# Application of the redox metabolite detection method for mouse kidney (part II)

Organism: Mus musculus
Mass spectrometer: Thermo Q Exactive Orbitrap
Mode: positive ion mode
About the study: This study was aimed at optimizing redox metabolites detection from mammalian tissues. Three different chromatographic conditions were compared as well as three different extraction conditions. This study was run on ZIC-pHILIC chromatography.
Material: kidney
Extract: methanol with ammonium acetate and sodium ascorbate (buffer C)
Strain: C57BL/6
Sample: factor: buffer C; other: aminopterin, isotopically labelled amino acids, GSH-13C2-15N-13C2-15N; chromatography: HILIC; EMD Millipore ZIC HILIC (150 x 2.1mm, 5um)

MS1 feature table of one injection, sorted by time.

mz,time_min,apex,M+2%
359.156,8.75,1.7e5,-
163.060,8.75,1.4e5,-
216.086,8.75,1.2e5,-
318.025,8.77,9.5e5,-
252.078,8.77,8.8e5,-
939.782,8.77,5.5e5,-
939.925,8.77,3.6e5,-
182.165,8.77,1.3e5,-
572.233,8.80,7.1e5,-
822.936,8.80,5.9e5,-
333.569,8.80,3.0e5,-
284.079,8.80,2.4e5,-
124.998,8.82,9.7e5,-
822.309,8.82,8.9e5,-
374.149,8.82,3.3e5,-
268.051,8.82,2.9e5,-
163.133,8.82,2.2e5,-
195.123,8.82,2.1e5,-
822.560,8.85,1.0e6,-
731.164,8.85,7.3e5,-
403.084,8.85,4.9e5,-
888.480,8.85,4.2e5,-
537.195,8.87,1.1e6,-
822.686,8.87,1.0e6,-
445.163,8.87,9.8e5,-
91.058,8.87,9.5e5,-
361.087,8.87,8.4e5,-
113.107,8.87,5.0e5,-
253.023,8.87,5.0e5,-
115.050,8.90,8.2e5,-
523.198,8.90,6.7e5,-
72.056,8.90,5.2e5,-
261.605,8.92,1.1e6,-
87.079,8.92,4.4e5,-
87.055,8.92,4.1e5,-
258.148,8.94,1.1e6,-
232.091,8.94,1.0e6,-
258.067,8.94,1.0e6,-
350.181,8.94,9.2e5,-
136.061,8.94,7.3e5,-
